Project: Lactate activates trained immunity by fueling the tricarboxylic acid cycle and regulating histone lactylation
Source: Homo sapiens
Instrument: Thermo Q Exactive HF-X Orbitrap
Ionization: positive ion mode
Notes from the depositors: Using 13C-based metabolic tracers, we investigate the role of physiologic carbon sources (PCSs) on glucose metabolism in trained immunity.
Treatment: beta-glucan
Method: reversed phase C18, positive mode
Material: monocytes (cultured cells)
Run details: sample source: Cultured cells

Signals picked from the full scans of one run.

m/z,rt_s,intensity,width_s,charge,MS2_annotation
792.5869,713,5.0e7,11,1,PC O-38:6; C46H82NO7P [M+H]+
750.5408,713,6.6e6,8,1,C43H76NO7P [M+H]+
772.5232,713,8.5e5,8,1,C43H76NNaO7P+
743.6046,713,4.9e5,9,1,SM 37:2;O2; C42H83N2O6P [M+H]+
768.5494,713,3.9e5,12,-,
692.5569,713,3.1e5,9,1,
920.5992,713,3.0e5,6,1,
818.6030,715,2.1e7,6,1,PC O-40:7; C48H84NO7P [M+H]+
796.5823,715,1.2e7,6,1,C45H83NO8P+
810.5968,715,8.7e6,13,1,PC 38:4; C46H84NO8P [M+H]+
814.5696,715,7.5e6,11,1,
840.5843,715,3.1e6,6,1,
700.5256,715,2.6e6,6,1,C39H75NO7P+
722.5080,715,5.1e5,6,1,
826.5699,715,4.1e5,6,1,
828.5491,715,4.1e5,14,1,
882.5579,715,2.1e5,9,1,
832.5806,716,1.6e6,8,1,
860.6135,716,7.5e5,10,1,
777.5603,716,7.1e5,11,1,
798.5390,716,2.5e5,6,1,
742.5728,718,1.4e7,8,1,PC O-34:3; C42H80NO7P [M+H]+
762.5411,718,2.4e6,6,1,C44H77NO7P+
822.5984,718,2.2e6,8,1,C47H85NO8P+
764.5541,718,1.6e6,6,1,
726.5416,718,1.0e6,8,1,
718.5727,718,9.3e5,8,1,PC O-32:1; C40H80NO7P [M+H]+
900.5935,718,6.2e5,6,1,
784.5255,718,4.6e5,5,1,
844.5796,718,2.9e5,8,-,
801.6819,718,2.7e5,11,1,
768.5877,719,1.3e7,6,1,PC O-36:4; C44H82NO7P [M+H]+
772.5828,719,4.8e6,8,1,C43H83NO8P+
792.5510,721,9.3e7,6,1,PE 40:6; C45H78NO8P [M+H]+
814.5336,721,6.4e6,8,1,
804.5876,721,2.4e6,11,1,
651.5331,721,1.0e6,6,1,
834.6358,721,3.9e5,11,-,
924.5677,721,3.3e5,11,-,
820.5140,721,2.6e5,5,-,
840.5317,721,2.3e5,6,2,
780.5882,721,2.1e5,6,1,
872.5540,723,5.3e5,11,1,C48H84KNO8P+
796.6094,723,3.2e5,8,1,
834.5977,724,1.8e8,11,1,PC 40:6; C48H84NO8P [M+H]+
845.5852,724,2.8e5,8,2,
861.0576,724,2.0e5,7,-,
856.5788,726,1.1e7,10,1,C48H84NO8P [M+Na]+
834.5509,726,1.1e6,11,1,
834.5604,726,9.0e5,8,1,
861.5572,726,7.7e5,8,2,
835.5530,726,5.8e5,8,1,
853.5709,726,4.1e5,8,2,
834.5370,726,3.3e5,11,1,
818.5677,726,2.1e5,8,1,
857.0802,726,2.1e5,8,-,
734.5675,728,1.3e7,8,1,
731.6044,728,2.5e6,8,1,SM 36:1;O2; C41H83N2O6P [M+H]+
744.5885,728,1.8e6,8,1,
756.5490,728,9.0e5,8,1,
832.9612,728,2.4e5,8,1,
860.6131,729,2.3e6,7,1,
820.6192,729,3.7e5,7,-,C48H86NO7P [M+H]+
824.5539,729,2.4e5,10,2,
760.5820,731,9.0e7,7,1,PC 34:1; C42H82NO8P [M+H]+
768.5504,731,1.6e7,7,1,
782.5642,731,8.0e6,7,1,C42H82NNaO8P+
790.5329,731,1.5e6,7,1,
770.6021,731,6.5e5,7,1,
850.5514,731,3.3e5,7,1,
806.6029,731,2.6e5,7,1,C47H84NO7P [M+H]+
822.5977,731,2.2e5,10,-,
757.6196,733,2.7e6,8,1,SM 38:2;O2; C43H85N2O6P [M+H]+
760.6142,733,4.0e5,8,1,
812.5533,733,3.0e5,10,2,
796.5766,733,2.6e5,13,2,
811.6372,733,2.0e5,10,1,
761.6173,733,2.0e5,8,-,
810.6338,734,5.2e5,10,1,
810.5976,736,1.8e8,10,1,PC 38:4; C46H84NO8P [M+H]+
829.5712,736,5.3e5,6,2,
832.5799,737,2.0e7,10,1,C46H84NO8P [M+Na]+
744.5523,737,3.7e6,7,1,
794.5685,737,1.7e6,7,1,C45H81NO8P+
810.5525,737,1.1e6,8,1,
900.5682,737,1.0e6,7,1,
811.5643,737,1.0e6,5,-,
837.5583,737,9.2e5,8,2,
832.2388,737,5.3e5,8,1,
833.0809,737,4.5e5,8,-,
848.5542,737,4.2e5,8,1,
821.5850,737,4.1e5,8,2,
766.5340,737,3.9e5,8,1,
910.5226,737,3.4e5,8,1,
837.0575,737,2.9e5,6,-,
810.5272,737,2.5e5,10,-,
783.6354,739,2.0e5,10,1,
836.6129,742,4.0e7,7,1,
776.5567,742,2.0e7,7,1,C45H79NO7P+
858.5953,742,3.7e6,8,1,
798.5383,742,2.5e6,7,1,C45H78NNaO7P+
752.5565,742,8.1e5,7,1,
786.5978,744,8.2e7,10,1,PC 36:2; C44H84NO8P [M+H]+
787.5576,744,3.1e5,10,1,
808.5801,746,9.7e6,12,1,
806.5671,746,9.8e5,16,1,PC 38:6; C46H80NO8P [M+H]+
802.5720,746,5.8e5,9,1,C47H81NO7P+
824.5545,746,4.6e5,10,1,C47H80NNaO7P+
786.5641,746,4.6e5,10,1,
813.5589,746,2.9e5,10,2,
818.6033,747,6.8e6,10,1,PC O-40:7; C48H84NO7P [M+H]+
840.5849,747,1.1e6,10,1,
876.5674,747,5.7e5,10,1,
809.0817,747,3.6e5,9,1,
809.6501,747,2.0e5,16,-,
702.5412,749,4.9e5,7,1,C39H77NO7P+
848.6130,751,1.6e7,8,1,C49H87NO8P+
718.5727,751,1.8e6,8,1,PC O-32:1; C40H80NO7P [M+H]+
660.5547,751,3.8e5,7,1,
665.5102,751,2.6e5,7,1,
794.5672,752,6.3e6,7,1,C45H81NO8P+
752.5562,752,5.0e6,8,1,
870.5953,752,3.2e6,8,1,
745.6199,752,1.8e6,8,1,SM 37:1;O2; C42H85N2O6P [M+H]+
816.5494,752,1.6e6,7,1,
778.5727,752,1.2e6,15,-,C45H81NO7P+
748.5825,752,7.9e5,8,1,PC 33:0; C41H82NO8P [M+H]+
800.5545,752,3.6e5,10,1,
767.6014,752,3.1e5,8,1,
740.5549,752,3.1e5,8,1,
774.5391,754,1.2e6,8,1,
770.5668,754,5.7e5,8,1,C41H82NNaO8P+
744.5886,756,9.4e6,8,1,
766.5699,756,1.7e6,8,1,
836.6129,757,3.7e7,8,1,
858.5951,757,7.5e6,8,1,
820.6200,757,4.5e6,8,1,PC O-40:6; C48H86NO7P [M+H]+
774.5986,757,4.2e6,10,1,
794.6036,757,2.5e6,8,1,PC O-38:5; C46H84NO7P [M+H]+
796.6197,757,1.6e6,8,1,
842.6000,757,7.0e5,8,1,
816.5859,757,4.2e5,10,1,
926.5839,757,4.0e5,7,1,
859.0971,757,2.3e5,7,1,
771.6355,759,8.2e5,10,1,SM 39:2;O2; C44H87N2O6P [M+H]+
812.6151,761,1.1e7,10,1,PC 38:3; C46H86NO8P [M+H]+
641.5106,761,2.7e6,7,1,
862.6296,761,2.2e6,10,1,PC 42:6; C50H88NO8P [M+H]+
779.5761,761,5.6e5,15,-,
884.6124,761,3.3e5,8,1,
920.5681,761,2.4e5,7,1,
742.5714,761,1.9e5,9,1,
824.6156,762,3.1e6,7,1,C47H87NO8P+
720.5892,762,1.6e6,9,1,PC O-32:0; C40H82NO7P [M+H]+
728.5584,762,8.3e5,7,1,C41H79NO7P+
846.5962,762,5.1e5,9,1,C47H86NNaO8P+
800.6155,762,4.4e5,9,1,C45H87NO8P+
770.6053,762,4.0e5,17,1,
790.6101,762,3.9e5,9,1,
896.5683,762,2.3e5,7,1,
657.4847,762,2.0e5,9,1,
647.5006,764,1.5e6,7,1,
642.5454,764,1.2e6,7,1,
660.5563,764,2.1e5,8,1,C41H74NO5+
768.5874,764,2.1e5,8,1,
746.6063,769,2.0e6,12,1,
686.5722,769,2.9e5,7,1,
796.6219,771,6.9e5,5,1,
668.5623,771,5.9e5,5,1,
796.5876,771,3.0e5,7,-,C45H83NO8P+
850.6323,771,2.5e5,7,1,C49H89NO8P+
673.5167,771,2.1e5,5,-,
792.5544,773,4.9e5,6,1,
776.5594,773,2.5e5,6,1,
764.5226,773,2.1e5,6,-,
675.2217,774,2.9e5,5,1,
